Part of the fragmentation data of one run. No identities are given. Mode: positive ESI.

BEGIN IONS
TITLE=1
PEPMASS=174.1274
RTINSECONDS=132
130.0388 100
156.1150 34
159.0447 24
131.0437 19
160.0891 16
147.0298 16
84.9273 14
146.0355 12
81.0373 11
103.0253 11
145.0526 10
79.0225 10
132.0387 9
133.0626 9
END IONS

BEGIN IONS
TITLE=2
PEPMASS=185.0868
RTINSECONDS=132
185.0867 100
157.0527 32
118.0380 15
91.0239 6
103.0250 6
144.0444 5
158.0565 4
117.0292 3
130.0394 2
170.0618 1
100.0467 1
119.0403 1
183.0732 1
143.0497 1
END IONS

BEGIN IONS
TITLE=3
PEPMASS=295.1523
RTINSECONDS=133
136.0498 100
119.0218 20
91.0235 14
162.0190 8
207.0731 5
137.0529 5
120.0531 5
86.0657 4
84.0497 3
129.0753 3
146.0355 3
110.0430 3
295.1516 3
276.1451 3
END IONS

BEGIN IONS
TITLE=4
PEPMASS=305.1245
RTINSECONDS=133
305.1242 100
288.1462 25
239.0629 13
137.0335 13
148.0165 12
159.0679 11
174.0358 9
186.0686 8
199.0671 8
146.0357 8
259.1286 8
261.2188 7
144.0554 7
211.0654 7
END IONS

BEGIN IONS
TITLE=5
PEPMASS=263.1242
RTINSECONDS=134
120.0534 100
116.0428 20
103.0246 12
121.0565 7
70.0316 7
248.1138 5
84.9968 4
146.0348 4
159.0954 3
72.0469 3
157.0771 3
91.0228 3
174.0688 3
220.1149 3
END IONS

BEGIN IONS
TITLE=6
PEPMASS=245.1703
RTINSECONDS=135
197.0516 100
215.0630 64
170.0385 21
86.0655 19
198.0545 17
216.0658 13
171.0340 10
199.0678 9
174.0692 8
184.0544 7
159.0435 5
84.9976 5
169.0558 4
146.0360 4
END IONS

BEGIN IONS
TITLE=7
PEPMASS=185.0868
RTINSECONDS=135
185.0869 100
157.0530 36
118.0378 18
91.0234 7
103.0249 6
144.0437 5
117.0302 4
158.0579 4
130.0387 3
119.0416 2
170.0613 2
145.0518 1
92.0278 1
104.0217 1
END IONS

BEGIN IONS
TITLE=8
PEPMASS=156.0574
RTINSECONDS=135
156.0574 100
128.0355 22
129.0428 7
154.0414 6
78.0014 4
127.0281 3
104.0200 2
96.0150 2
145.0403 2
130.0421 1
117.0294 1
103.0249 1
77.0050 1
105.0163 1
END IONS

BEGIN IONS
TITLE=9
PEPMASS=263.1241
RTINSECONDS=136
120.0537 100
116.0430 25
103.0250 14
70.0312 9
121.0565 8
248.1132 5
220.1146 4
131.0588 3
91.0234 3
93.0394 3
84.9972 3
112.0566 2
79.0227 2
263.1259 2
END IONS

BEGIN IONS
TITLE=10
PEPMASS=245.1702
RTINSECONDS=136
197.0512 100
215.0637 59
170.0381 27
86.0650 17
198.0555 13
216.0663 12
174.0691 9
199.0669 8
171.0356 7
169.0536 6
199.0303 5
142.0411 3
146.0349 3
173.0616 3
END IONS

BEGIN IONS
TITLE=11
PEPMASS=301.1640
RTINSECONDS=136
273.0734 100
209.0527 96
255.0614 69
265.1295 63
237.0495 54
283.0572 34
129.0763 32
88.0087 26
98.0667 25
195.0347 23
211.0681 22
265.0468 22
184.0567 19
84.0500 18
END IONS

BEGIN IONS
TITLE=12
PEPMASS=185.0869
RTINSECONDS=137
185.0868 100
157.0528 36
118.0377 16
91.0234 6
103.0257 6
144.0441 5
117.0300 4
158.0563 4
170.0618 2
130.0384 2
119.0417 1
145.0490 1
104.0205 1
152.0940 1
END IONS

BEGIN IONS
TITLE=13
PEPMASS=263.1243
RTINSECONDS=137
120.0537 100
116.0427 28
103.0251 10
121.0568 10
70.0315 7
220.1165 4
202.0685 4
222.1306 4
248.1122 3
204.0812 3
93.0400 3
84.9974 3
157.0531 2
218.0986 2
END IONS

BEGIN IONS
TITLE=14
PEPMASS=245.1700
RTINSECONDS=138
197.0515 100
215.0634 58
170.0381 23
86.0649 17
198.0551 14
216.0664 9
171.0368 6
174.0698 6
199.0636 5
169.0533 4
146.0354 3
159.0454 3
142.0406 3
225.0492 2
END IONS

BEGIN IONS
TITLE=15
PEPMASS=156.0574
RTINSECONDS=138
156.0573 100
128.0358 27
129.0428 8
154.0412 7
78.0013 6
127.0281 4
104.0203 3
96.0141 3
145.0405 2
130.0411 1
117.0310 1
103.0248 1
105.0155 1
79.0064 1
END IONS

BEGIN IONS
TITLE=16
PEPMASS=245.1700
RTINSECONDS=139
197.0514 100
215.0633 62
170.0378 24
198.0546 14
86.0651 12
216.0670 9
171.0368 6
169.0533 4
146.0356 3
142.0411 3
174.0705 3
225.0480 3
199.0627 2
243.0607 2
END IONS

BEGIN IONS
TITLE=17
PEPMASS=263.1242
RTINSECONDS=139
120.0536 100
116.0427 27
103.0251 12
121.0567 8
70.0310 7
222.1309 4
86.0647 3
218.1028 3
186.0704 3
91.0240 3
117.0451 3
146.0713 3
93.0376 3
204.0824 3
END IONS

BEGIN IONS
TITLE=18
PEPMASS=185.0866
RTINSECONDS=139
185.0864 100
157.0529 34
118.0374 15
91.0235 4
158.0573 4
103.0252 4
130.0397 3
144.0440 3
170.0629 2
117.0290 2
156.0533 2
100.0461 1
152.0481 1
169.0514 1
END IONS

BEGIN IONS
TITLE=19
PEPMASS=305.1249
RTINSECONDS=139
305.1240 100
288.1458 54
261.2179 34
286.1309 22
132.0545 18
148.0142 17
303.1216 16
159.0696 16
146.0357 14
204.0460 11
239.0657 10
186.0696 10
275.1072 9
120.0537 9
END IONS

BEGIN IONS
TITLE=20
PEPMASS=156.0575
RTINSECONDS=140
156.0574 100
128.0354 27
129.0431 8
154.0413 7
78.0010 7
104.0206 3
96.0142 3
127.0280 3
145.0411 2
130.0401 1
117.0311 1
77.0052 1
79.0044 1
141.0336 1
END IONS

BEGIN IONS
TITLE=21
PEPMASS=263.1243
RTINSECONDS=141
120.0535 100
116.0427 23
103.0251 13
121.0565 8
70.0315 7
263.1216 3
129.0759 3
84.0481 3
93.0395 3
91.0226 2
186.0723 2
86.0642 2
END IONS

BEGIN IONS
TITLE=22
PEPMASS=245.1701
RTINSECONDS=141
197.0515 100
86.0651 98
215.0630 47
171.0343 33
185.0504 26
170.0374 25
174.0702 23
159.0436 22
198.0549 19
243.0963 16
199.0297 15
199.0664 13
185.0855 11
169.0565 9
END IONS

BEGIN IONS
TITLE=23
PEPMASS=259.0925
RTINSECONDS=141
213.0836 100
239.0649 58
198.0589 50
197.0512 43
211.0682 35
259.0921 18
214.0870 13
240.0678 11
257.0773 11
120.0539 11
211.1042 9
199.0617 8
162.0320 5
185.0510 4
END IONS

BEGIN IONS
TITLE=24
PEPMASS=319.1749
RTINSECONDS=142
184.1125 100
186.1282 47
166.0997 43
228.1422 34
210.1307 26
257.1338 17
162.0322 13
168.1165 11
95.0552 11
172.1107 10
138.1032 10
123.0538 10
185.1158 9
140.0830 9
END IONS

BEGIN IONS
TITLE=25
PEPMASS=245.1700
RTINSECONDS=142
86.0650 100
185.0508 40
171.0332 34
243.0970 21
197.0503 20
185.0876 13
199.0301 13
174.0701 12
215.0636 12
230.0881 11
159.0456 10
199.0665 9
170.0375 8
198.0538 6
END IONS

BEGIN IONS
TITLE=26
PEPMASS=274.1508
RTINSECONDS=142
210.1304 100
192.1183 79
110.0681 18
184.1126 14
174.0911 11
138.0661 10
228.1423 10
256.1355 10
120.0533 9
211.1337 9
193.1198 8
231.0962 8
166.1007 7
245.0387 7
END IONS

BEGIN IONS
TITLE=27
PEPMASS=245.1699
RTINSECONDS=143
86.0650 100
171.0331 32
230.0881 14
197.0509 12
185.0860 12
199.0298 11
69.0355 8
174.0696 8
199.0658 7
185.0521 6
243.0965 6
159.0438 5
87.0679 5
198.0555 5
END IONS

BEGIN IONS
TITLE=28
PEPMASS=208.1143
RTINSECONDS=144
190.1019 100
92.0186 38
106.0362 25
93.0263 23
162.1046 18
208.1142 14
191.1063 8
132.0551 7
97.0462 6
133.0625 6
120.0529 5
118.0382 4
119.0465 4
94.0333 4
END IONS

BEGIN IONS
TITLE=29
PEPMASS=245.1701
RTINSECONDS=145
86.0649 100
171.0328 49
197.0516 42
185.0867 33
174.0697 28
184.0553 22
199.0666 21
159.0451 19
230.0878 16
215.0625 15
167.0483 14
170.0373 14
160.0516 14
225.0491 12
END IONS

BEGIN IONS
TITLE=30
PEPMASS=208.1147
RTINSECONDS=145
190.1022 100
92.0190 39
93.0264 33
106.0363 22
162.1048 20
208.1140 17
167.0494 9
132.0545 7
97.0460 6
120.0512 6
191.1063 6
105.0406 6
152.0229 5
133.0608 4
END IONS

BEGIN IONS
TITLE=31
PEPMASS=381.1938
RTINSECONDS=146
363.1803 100
262.1284 71
381.1940 67
110.0430 56
129.0765 44
364.1861 39
318.1617 38
86.0655 35
276.1437 34
155.0576 29
302.1625 26
120.0529 26
275.1249 26
240.1214 25
END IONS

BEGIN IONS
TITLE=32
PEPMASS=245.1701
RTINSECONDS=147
86.0647 100
185.0862 45
174.0702 40
159.0458 23
199.0672 23
171.0328 19
147.0772 17
184.0560 16
146.0370 16
146.0727 15
97.0458 15
186.0711 14
227.0676 13
70.0317 13
END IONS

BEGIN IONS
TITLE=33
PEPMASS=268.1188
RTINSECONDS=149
268.1189 100
208.0934 60
209.0970 11
222.1103 4
251.1611 2
161.1093 2
119.0586 1
133.0755 1
159.0934 1
145.0765 1
131.0594 1
157.0783 1
END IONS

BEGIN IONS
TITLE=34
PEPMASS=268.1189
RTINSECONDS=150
268.1189 100
208.0935 66
209.0973 13
159.0936 7
251.1599 6
222.1100 6
143.0603 5
145.0765 5
133.0746 5
157.0777 5
119.0583 5
171.0956 5
185.1123 4
131.0591 4
END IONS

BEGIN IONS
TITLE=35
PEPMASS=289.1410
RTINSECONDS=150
184.0547 100
160.0529 66
287.1467 59
216.1203 36
172.0543 21
229.0564 19
212.0888 19
174.0685 18
185.0591 16
173.0613 16
269.1354 16
146.0363 15
226.1044 14
230.0636 13
END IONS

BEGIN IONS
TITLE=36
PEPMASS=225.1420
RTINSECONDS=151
207.1303 100
179.1329 32
225.1421 24
96.0380 20
109.0474 11
208.1331 11
95.0295 9
111.0635 5
205.1217 4
180.1366 4
165.1164 4
211.0708 4
107.0448 3
223.1342 3
END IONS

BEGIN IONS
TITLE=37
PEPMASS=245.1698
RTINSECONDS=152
86.0648 100
185.0868 28
147.0805 19
225.0862 15
199.0681 13
97.0468 13
146.0720 12
107.0201 12
184.0563 11
174.0687 11
129.0405 11
243.0996 9
103.0250 9
159.0460 8
END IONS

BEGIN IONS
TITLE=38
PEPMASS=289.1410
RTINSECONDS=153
184.0550 100
287.1466 87
160.0528 60
216.1200 35
269.1356 24
179.1330 21
172.0541 20
212.0888 19
185.0598 19
223.1264 18
146.0358 16
229.0564 16
173.0612 15
174.0683 15
END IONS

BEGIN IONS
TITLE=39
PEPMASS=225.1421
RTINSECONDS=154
207.1304 100
179.1331 31
225.1420 23
96.0382 20
109.0472 12
208.1334 11
95.0300 9
180.1362 4
123.0654 3
110.0544 3
111.0633 3
136.0740 2
END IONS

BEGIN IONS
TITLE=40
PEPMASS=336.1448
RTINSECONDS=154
235.1639 100
129.0760 84
146.0356 83
294.2414 34
120.0534 33
240.1181 32
84.0491 31
136.0495 31
155.0576 29
95.0305 21
118.0375 18
254.0776 17
150.0537 15
233.0756 14
END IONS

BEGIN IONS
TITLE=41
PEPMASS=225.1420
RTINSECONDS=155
207.1304 100
179.1332 32
96.0381 23
225.1422 22
109.0474 13
208.1335 11
95.0301 9
180.1369 3
110.0541 3
123.0650 2
136.0741 2
END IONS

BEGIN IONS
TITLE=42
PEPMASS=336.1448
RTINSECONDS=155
235.1639 100
150.0532 53
294.2413 34
129.0761 32
95.0300 27
146.0358 26
120.0537 17
84.0495 12
136.0499 12
137.0195 9
110.0424 9
193.1502 8
118.0389 8
155.0583 7
END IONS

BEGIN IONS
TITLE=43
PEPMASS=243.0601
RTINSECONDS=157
183.0346 100
201.0466 70
156.0211 12
184.0378 11
202.0499 7
155.0369 7
243.0601 5
229.0436 4
211.0315 2
END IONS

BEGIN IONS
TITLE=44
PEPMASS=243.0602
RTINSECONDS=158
183.0345 100
201.0465 62
156.0209 14
184.0378 12
155.0366 8
202.0497 7
229.0432 3
243.0602 3
157.0246 2
END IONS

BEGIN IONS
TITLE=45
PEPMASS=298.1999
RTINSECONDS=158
110.0429 100
298.2001 24
252.1912 24
156.0534 21
279.1561 18
265.1402 13
191.1342 10
95.0299 9
159.0686 8
237.1430 8
267.1550 7
249.1430 6
235.1253 6
239.1226 6
END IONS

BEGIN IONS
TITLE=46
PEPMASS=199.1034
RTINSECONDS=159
199.1034 100
131.0467 28
130.0389 22
144.0565 19
182.0752 19
132.0541 12
159.0809 9
115.0264 8
105.0406 8
167.0509 7
117.0314 7
171.0696 5
181.0670 4
172.0898 4
END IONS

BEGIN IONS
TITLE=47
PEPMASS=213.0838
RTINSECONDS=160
198.0596 100
213.0838 80
199.0627 13
197.0507 6
185.0496 4
211.1091 2
171.0462 2
185.0858 2
121.0132 2
128.0367 2
143.0598 2
END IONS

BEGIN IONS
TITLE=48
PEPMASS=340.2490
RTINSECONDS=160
237.1795 100
95.0302 70
137.0206 38
235.1641 19
296.2566 18
238.1828 13
193.1504 6
294.2400 4
236.1663 4
138.0217 4
96.0336 3
110.0429 3
253.1742 3
297.2608 3
END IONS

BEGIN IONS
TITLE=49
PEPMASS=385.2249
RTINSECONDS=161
203.1239 100
385.2256 47
147.0526 41
130.0239 40
367.2137 23
204.1275 16
131.0567 16
215.1250 12
135.0515 10
289.1427 10
102.0261 10
129.0403 10
149.0720 9
187.1277 7
END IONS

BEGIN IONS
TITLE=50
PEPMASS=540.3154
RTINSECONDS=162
193.1502 100
496.3247 40
194.1538 14
497.3283 13
423.3055 9
364.2296 3
366.2451 3
437.2479 3
329.1707 3
424.3101 3
393.2558 3
452.3333 3
231.0601 2
498.3323 2
END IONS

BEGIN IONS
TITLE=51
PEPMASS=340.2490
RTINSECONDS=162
237.1798 100
95.0303 61
137.0206 31
296.2571 15
238.1832 12
235.1644 9
193.1494 6
96.0329 4
138.0236 3
253.1754 3
111.0269 2
257.0779 2
246.0964 2
338.1857 2
END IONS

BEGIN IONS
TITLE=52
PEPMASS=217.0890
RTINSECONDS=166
155.0470 100
111.0160 54
173.0595 49
83.0172 41
118.0378 38
127.0491 20
202.1036 19
113.0319 18
101.0302 16
99.0142 8
200.0384 8
217.0905 8
197.1085 8
91.0241 7
END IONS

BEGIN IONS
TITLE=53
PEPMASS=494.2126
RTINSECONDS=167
161.9988 100
120.0529 87
86.0647 76
185.1441 44
129.0762 37
169.1035 34
213.1411 32
136.0493 30
215.1214 30
116.0431 28
151.0889 27
245.1046 26
229.1363 25
201.1039 22
END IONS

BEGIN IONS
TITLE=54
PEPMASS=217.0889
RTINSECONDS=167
155.0467 100
111.0161 75
118.0380 70
173.0591 45
83.0173 34
113.0317 25
101.0301 19
202.1028 15
127.0493 15
119.0449 12
99.0145 8
91.0232 8
217.0904 8
156.0514 7
END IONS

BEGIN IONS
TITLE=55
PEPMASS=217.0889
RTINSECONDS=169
155.0469 100
111.0159 65
83.0174 42
173.0592 41
113.0317 19
101.0303 19
127.0490 18
99.0146 8
217.0889 6
156.0502 6
129.0284 5
137.0344 5
91.0236 5
174.0605 3
END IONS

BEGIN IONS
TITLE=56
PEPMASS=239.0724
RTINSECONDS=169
221.1467 100
219.1322 53
125.0812 38
239.0715 35
193.1501 30
191.1377 27
122.0568 24
121.0486 22
95.0303 21
237.1446 20
109.0484 20
209.1033 20
96.0376 18
120.0542 17
END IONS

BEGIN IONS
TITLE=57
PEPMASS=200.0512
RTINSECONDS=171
154.0415 100
155.0380 38
172.0539 34
127.0277 13
128.0235 10
145.0410 9
146.0359 9
153.0334 7
156.0412 4
173.0573 3
END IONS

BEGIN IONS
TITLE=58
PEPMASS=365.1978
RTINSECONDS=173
128.0445 100
100.0464 20
203.1240 14
129.0480 9
348.2061 7
173.1077 5
365.1993 4
347.1858 4
70.0316 3
120.0545 3
236.1131 3
110.0435 3
262.1421 3
363.2220 3
END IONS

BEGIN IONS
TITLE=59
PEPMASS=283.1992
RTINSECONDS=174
70.0312 100
112.0586 33
137.0820 16
251.1603 5
149.0846 4
173.1105 4
172.0537 4
233.1470 3
71.0349 3
203.1241 3
194.0856 3
193.0774 3
159.0931 3
107.0200 3
END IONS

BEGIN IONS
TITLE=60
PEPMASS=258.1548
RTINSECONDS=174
156.0575 100
256.1175 15
157.0613 12
240.1431 8
258.1551 7
140.0819 5
180.0807 4
95.0556 3
93.0386 3
91.0234 3
112.0466 3
129.0433 3
136.0878 3
94.0348 3
END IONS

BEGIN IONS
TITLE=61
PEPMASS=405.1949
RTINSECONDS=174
174.0697 100
160.0529 26
314.1635 23
230.0642 23
184.0547 19
175.0726 15
247.0919 14
204.0466 11
146.0359 8
185.0600 8
186.0695 6
120.0530 6
173.0625 5
159.0452 5
END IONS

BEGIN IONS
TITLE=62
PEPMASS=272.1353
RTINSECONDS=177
172.0900 100
158.0946 82
178.1377 73
91.0231 66
255.1545 65
136.0854 52
211.0656 50
229.0802 48
95.0542 46
94.0348 46
162.0324 45
254.1225 44
184.0552 43
108.0503 42
END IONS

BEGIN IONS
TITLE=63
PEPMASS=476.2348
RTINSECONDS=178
230.1209 100
86.0650 34
167.0842 25
243.1170 24
215.1206 24
231.1241 23
201.1042 22
120.0545 19
121.0743 17
174.0698 17
401.1995 16
461.2243 16
110.0424 13
129.0754 12
END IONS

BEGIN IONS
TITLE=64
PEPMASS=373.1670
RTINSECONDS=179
373.1669 100
327.1592 69
309.1483 45
328.1630 14
355.1552 11
162.0322 9
220.1519 9
310.1511 9
204.0469 9
198.0597 9
202.1406 6
160.0526 6
281.1513 5
329.1680 3
END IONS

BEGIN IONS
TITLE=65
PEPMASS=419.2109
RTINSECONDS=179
174.0699 100
95.0552 60
314.1628 56
141.0661 48
247.0915 36
160.0531 33
123.0534 32
230.0637 23
184.0553 21
186.0704 16
155.0829 16
175.0711 15
387.1833 14
419.2110 12
END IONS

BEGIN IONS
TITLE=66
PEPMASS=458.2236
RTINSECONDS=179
186.0709 100
259.0926 56
150.0312 34
146.0358 31
172.0539 25
204.0466 23
187.0743 13
198.0719 12
260.0957 9
215.0997 7
185.0616 5
160.0529 5
162.0324 5
201.1044 5
END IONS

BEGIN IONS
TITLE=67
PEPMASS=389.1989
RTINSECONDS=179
314.1629 100
184.0548 74
186.0704 40
160.0527 30
185.0625 20
315.1672 19
196.0562 16
389.2040 14
146.0360 14
172.0531 13
187.0756 13
86.0651 13
313.1526 13
198.0711 12
END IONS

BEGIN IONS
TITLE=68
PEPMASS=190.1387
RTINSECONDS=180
190.1388 100
133.0627 63
132.0550 42
146.0724 8
134.0690 7
118.0379 3
117.0293 2
147.0795 2
END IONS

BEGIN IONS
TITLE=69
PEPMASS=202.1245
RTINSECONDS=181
86.0287 100
158.0608 58
154.0419 23
118.0379 22
87.0126 16
155.0377 13
159.0639 10
91.0238 10
172.0547 8
105.0415 8
119.0578 7
157.0520 5
202.1257 5
143.0575 5
END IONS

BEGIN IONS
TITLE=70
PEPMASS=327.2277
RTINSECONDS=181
325.2009 100
70.0312 80
307.1893 53
310.1535 44
112.0601 43
207.1280 31
254.1979 22
225.1411 19
156.0565 17
325.1607 16
119.0573 15
136.0504 15
120.0530 15
102.0262 15
END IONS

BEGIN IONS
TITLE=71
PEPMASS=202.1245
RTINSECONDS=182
86.0286 100
154.0421 22
87.0122 18
158.0617 11
155.0383 10
172.0551 7
87.0318 6
104.0406 5
169.0647 4
127.0274 4
91.0241 4
117.0410 4
170.0728 4
159.0610 4
END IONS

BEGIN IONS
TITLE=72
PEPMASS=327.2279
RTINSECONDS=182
70.0313 100
112.0588 52
325.2005 31
307.1891 17
172.0906 15
254.1958 8
193.1151 8
265.1780 7
107.0584 7
95.0555 6
129.0766 6
71.0355 6
211.1261 6
312.2403 5
END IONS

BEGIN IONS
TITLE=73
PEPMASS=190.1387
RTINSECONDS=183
190.1389 100
133.0624 62
132.0550 40
134.0679 9
146.0721 8
147.0786 3
117.0315 3
118.0389 3
130.0381 3
128.0355 2
79.0221 1
160.0871 1
145.0426 1
115.0261 1
END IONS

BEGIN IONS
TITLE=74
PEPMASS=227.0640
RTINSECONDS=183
227.0642 100
185.0504 84
209.0523 77
157.0527 15
183.0346 15
210.0553 9
186.0534 8
201.0466 7
181.0549 6
184.0412 5
208.0447 3
156.0442 2
156.0221 2
182.0400 2
END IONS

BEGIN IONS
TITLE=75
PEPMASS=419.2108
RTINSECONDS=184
174.0697 100
95.0550 59
314.1631 55
141.0662 41
247.0919 38
123.0536 32
160.0531 30
230.0642 28
184.0547 23
186.0705 19
155.0831 16
175.0724 15
204.0460 12
315.1664 11
END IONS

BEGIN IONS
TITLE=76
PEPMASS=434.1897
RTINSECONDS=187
159.0608 100
161.9993 24
179.0269 21
287.1296 19
127.0857 18
202.1069 16
160.0635 9
75.9886 9
142.0076 8
359.1545 8
233.0422 7
99.0509 6
130.0244 6
109.0727 6
END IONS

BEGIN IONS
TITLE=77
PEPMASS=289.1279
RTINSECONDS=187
289.1278 100
259.0565 48
211.0318 33
241.0445 19
183.0347 18
201.0465 12
260.0595 7
185.0495 7
287.1622 5
259.1158 5
204.1270 4
197.0513 4
213.0466 4
188.1305 3
END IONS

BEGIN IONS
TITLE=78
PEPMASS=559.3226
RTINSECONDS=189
387.1977 100
249.0856 56
231.0741 43
213.0619 27
291.1438 22
388.2007 17
385.1819 6
250.0888 5
289.1292 4
232.0771 4
292.1470 4
288.1354 3
229.0587 3
214.0654 2
END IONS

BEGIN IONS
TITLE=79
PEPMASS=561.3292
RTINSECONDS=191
253.1260 100
490.2664 84
86.0653 57
310.1317 55
201.1049 54
231.0771 46
159.0691 44
328.1428 44
287.1017 39
249.0872 37
120.0537 35
385.1820 35
329.1498 33
146.0360 31
END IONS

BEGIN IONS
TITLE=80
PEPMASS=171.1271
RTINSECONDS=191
72.0107 100
83.0537 22
171.1280 22
89.0398 16
91.0239 4
141.0452 4
73.0142 3
81.0380 3
128.0377 2
93.0389 2
95.0556 2
END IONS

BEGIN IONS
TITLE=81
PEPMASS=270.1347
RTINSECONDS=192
156.0574 100
270.1345 37
157.0605 14
197.0519 6
159.0935 4
243.0603 4
131.0585 4
171.1279 4
133.0753 3
225.0480 3
212.0630 3
121.0746 3
119.0587 2
203.1219 2
END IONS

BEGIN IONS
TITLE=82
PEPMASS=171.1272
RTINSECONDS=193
72.0107 100
83.0540 21
171.1266 18
89.0400 16
81.0375 8
95.0560 6
91.0224 6
128.0371 5
105.0403 5
141.0440 4
79.0229 4
73.0154 3
115.0264 3
93.0404 3
END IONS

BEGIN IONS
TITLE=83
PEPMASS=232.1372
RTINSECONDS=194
95.0555 100
123.0534 33
145.0770 29
91.0237 28
143.0614 24
188.0868 23
157.0774 23
105.0415 22
81.0374 21
131.0591 19
159.0568 18
155.0485 17
187.1274 16
128.0352 15
END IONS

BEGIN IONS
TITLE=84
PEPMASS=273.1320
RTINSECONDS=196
197.0515 100
243.0605 70
225.0486 47
198.0546 12
244.0637 11
273.1325 10
170.0384 8
226.0521 7
253.0456 3
271.0571 3
169.0542 2
END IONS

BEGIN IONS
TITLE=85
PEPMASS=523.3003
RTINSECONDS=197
273.1322 100
271.1164 65
274.1358 18
423.2790 17
272.1197 13
482.3539 11
291.1440 9
289.1283 4
137.0343 3
275.1380 3
424.2832 2
231.0605 2
95.0296 2
323.1345 2
END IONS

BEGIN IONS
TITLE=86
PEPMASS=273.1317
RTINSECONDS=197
197.0513 100
243.0603 65
225.0486 43
198.0542 14
170.0381 9
244.0635 9
226.0514 7
169.0540 3
271.0576 3
253.0444 2
END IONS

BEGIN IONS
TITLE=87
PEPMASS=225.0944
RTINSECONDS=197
167.0474 100
153.0311 56
165.0685 43
139.0862 39
168.0549 37
170.0380 31
150.0431 31
197.0504 28
151.0504 28
177.0334 24
86.0297 23
185.0511 22
162.0441 21
139.0510 17
END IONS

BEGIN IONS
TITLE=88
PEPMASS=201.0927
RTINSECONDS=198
95.0552 100
91.0235 37
93.0395 35
109.0728 26
119.0574 23
137.0706 17
67.0200 15
184.0911 13
185.0988 10
154.0428 9
81.0372 7
96.0590 7
79.0226 7
77.0058 7
END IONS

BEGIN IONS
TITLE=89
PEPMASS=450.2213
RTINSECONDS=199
161.9991 100
201.1108 48
184.0525 35
143.9864 28
115.9892 27
219.1193 19
163.0004 17
448.2568 15
120.0533 14
202.1140 12
265.0698 12
304.1461 11
86.0641 11
447.2520 11
END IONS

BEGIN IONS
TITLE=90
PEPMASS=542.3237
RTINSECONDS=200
498.3322 100
185.0776 72
271.1160 38
499.3352 32
127.0062 31
186.0838 20
272.1202 16
291.1439 16
421.2449 14
293.1585 14
249.1327 11
273.1245 9
500.3358 8
289.1271 7
END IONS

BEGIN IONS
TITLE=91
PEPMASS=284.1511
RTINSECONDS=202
266.1393 100
169.0667 56
238.1431 56
284.1516 36
168.0589 24
182.0761 19
267.1429 17
170.0718 13
239.1466 10
196.0919 6
248.1278 5
224.1269 4
195.0846 4
183.0806 3
END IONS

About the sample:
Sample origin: Asterophora lycoperdoides
Instrument: impact HD
Study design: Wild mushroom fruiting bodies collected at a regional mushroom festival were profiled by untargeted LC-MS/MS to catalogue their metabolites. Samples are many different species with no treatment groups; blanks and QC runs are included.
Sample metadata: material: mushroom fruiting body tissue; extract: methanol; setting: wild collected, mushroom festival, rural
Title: Mount Pisgah Mushrooms 2019 Samples
Repository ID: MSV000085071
